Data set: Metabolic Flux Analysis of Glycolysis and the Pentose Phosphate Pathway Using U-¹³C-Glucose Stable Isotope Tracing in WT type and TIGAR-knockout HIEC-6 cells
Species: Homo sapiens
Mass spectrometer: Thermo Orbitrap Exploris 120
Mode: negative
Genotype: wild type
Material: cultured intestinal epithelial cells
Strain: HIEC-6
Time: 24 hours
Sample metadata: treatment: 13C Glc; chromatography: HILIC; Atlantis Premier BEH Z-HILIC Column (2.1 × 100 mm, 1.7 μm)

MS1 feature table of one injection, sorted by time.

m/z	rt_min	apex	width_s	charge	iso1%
299.138	2.27	6.0e5	4	1	13
114.934	2.27	3.3e5	20	-	-
448.196	2.28	1.5e6	3	-	-
100.934	2.28	1.3e6	4	-	-
215.065	2.28	1.3e6	5	1	9
115.921	2.28	1.1e6	3	-	-
249.136	2.28	9.4e5	3	1	13
381.095	2.28	7.0e5	3	1	13
530.199	2.28	6.0e5	4	-	-
365.167	2.28	5.3e5	4	1	18
263.954	2.28	4.4e5	3	-	-
265.148	2.28	3.6e5	5	1	24
436.240	2.28	3.1e5	3	-	-
518.244	2.28	3.1e5	3	1	18
272.099	2.28	3.0e5	7	-	-
612.202	2.28	2.9e5	5	-	-
201.071	2.28	2.9e5	4	-	-
601.273	2.28	2.6e5	2	-	-
355.074	2.28	2.1e5	4	1	26
101.934	2.28	2.1e5	3	-	-
267.949	2.28	2.1e5	4	-	-
313.098	2.28	1.8e6	3	1	15
377.123	2.28	1.8e6	4	-	-
317.102	2.28	1.0e6	4	1	14
246.028	2.28	1.0e6	5	1	10
531.197	2.28	8.5e5	4	-	-
203.087	2.28	7.0e5	4	-	-
306.049	2.28	6.6e5	7	-	-
188.046	2.28	5.9e5	5	1	9
379.118	2.28	5.0e5	4	1	20
265.951	2.28	4.8e5	3	-	-
359.150	2.28	4.1e5	4	-	-
450.191	2.28	3.9e5	3	1	33
222.982	2.28	3.4e5	4	-	-
262.952	2.28	3.3e5	4	-	-
221.141	2.28	3.2e5	3	-	-
240.992	2.28	3.1e5	4	-	-
316.890	2.28	2.9e5	3	1	22
696.230	2.28	2.3e5	4	-	-
307.047	2.29	1.6e6	7	-	-
202.079	2.29	1.2e6	4	1	15
146.966	2.29	1.0e6	5	-	-
265.037	2.29	5.7e5	6	-	-
697.228	2.29	2.4e5	3	1	43
285.977	2.29	7.9e5	4	-	-
353.078	2.29	4.5e5	4	-	-
308.045	2.29	3.1e5	5	-	-
213.094	2.29	2.8e5	6	-	-
336.110	2.29	2.2e5	4	-	-
152.002	2.29	3.6e5	4	-	-
459.126	2.29	3.2e5	6	-	-
287.974	2.29	2.8e5	4	-	-
236.105	2.29	2.1e5	5	-	-
460.123	2.30	4.3e5	6	-	-
613.200	2.30	3.2e5	5	1	35
165.837	2.31	2.1e5	2	-	-
141.017	2.36	1.6e6	4	-	-
131.091	2.36	4.4e5	1	-	-
170.833	2.38	8.2e5	2	-	-
242.078	2.38	3.4e5	3	1	9
181.051	2.39	3.2e5	8	-	-
158.939	2.39	1.6e6	3	-	-
304.979	2.39	2.8e5	6	-	-
236.977	2.39	2.2e5	11	-	-
211.929	2.39	2.0e5	6	-	-
141.017	2.40	1.7e6	4	-	-
163.840	2.40	4.4e5	6	-	-
117.929	2.40	4.1e5	4	-	-
165.837	2.40	4.0e5	7	-	-
191.984	2.40	3.8e5	20	1	9
168.836	2.40	5.2e5	8	-	-
144.866	2.40	2.2e5	7	-	-
172.830	2.41	3.9e5	9	1	12
214.016	2.42	2.5e5	4	-	-
136.892	2.43	4.3e5	7	-	-
166.018	2.44	1.5e6	3	1	5
380.046	2.44	7.9e5	3	1	12
285.089	2.44	6.3e5	3	1	15
285.977	2.44	6.1e5	3	1	10
164.072	2.44	5.8e5	5	-	-
260.883	2.44	4.3e5	5	-	-
216.990	2.44	3.4e5	8	-	-
262.880	2.44	3.4e5	4	-	-
460.123	2.44	2.9e5	4	-	-
188.046	2.45	4.3e5	5	-	-
215.065	2.45	4.1e5	5	1	13
222.982	2.45	4.0e5	4	-	-
531.197	2.45	4.0e5	3	-	-
195.906	2.45	3.9e5	6	1	13
320.025	2.45	3.9e5	4	-	-
353.078	2.45	3.8e5	4	-	-
272.099	2.45	2.7e5	5	-	-
262.952	2.45	2.5e5	4	-	-
100.934	2.45	1.5e6	2	-	-
356.001	2.45	1.1e6	3	1	13
224.907	2.45	9.9e5	5	1	5
265.951	2.45	3.8e5	4	-	-
379.118	2.45	3.7e5	4	-	-
263.954	2.45	3.5e5	3	-	-
355.074	2.45	2.5e5	2	-	-
